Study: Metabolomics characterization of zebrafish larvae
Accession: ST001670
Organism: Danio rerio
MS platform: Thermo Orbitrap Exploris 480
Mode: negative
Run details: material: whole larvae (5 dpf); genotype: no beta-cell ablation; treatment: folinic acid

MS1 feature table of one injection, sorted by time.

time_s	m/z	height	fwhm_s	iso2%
901	93.021	1.1e5	30	-
901	80.002	7.1e4	6	-
906	126.965	2.4e5	4	-
906	80.002	6.4e4	6	-
916	126.965	2.2e5	24	-
916	120.032	2.1e5	11	-
916	80.002	6.6e4	14	-
921	120.032	1.9e5	3	-
931	120.032	2.0e5	9	-
931	93.021	9.1e4	23	-
931	80.002	6.0e4	9	-
936	126.965	2.1e5	6	-
936	120.032	1.7e5	8	-
945	80.002	5.8e4	14	-
951	126.965	2.4e5	16	-
960	93.021	7.5e4	8	-
967	126.965	2.2e5	10	-
971	126.965	2.4e5	3	-
971	80.002	6.1e4	5	-
976	126.965	2.6e5	9	-
976	93.021	9.7e4	9	-
981	120.032	2.0e5	43	-
986	126.965	2.9e5	17	-
986	120.032	2.6e5	11	-
986	80.002	7.6e4	16	-
991	93.021	9.1e4	24	-
1005	120.032	1.8e5	9	-
1006	80.002	6.2e4	8	-
1011	120.032	2.0e5	7	-
1011	93.021	1.0e5	12	-
1011	121.016	6.4e4	50	-
1016	120.032	1.8e5	6	-
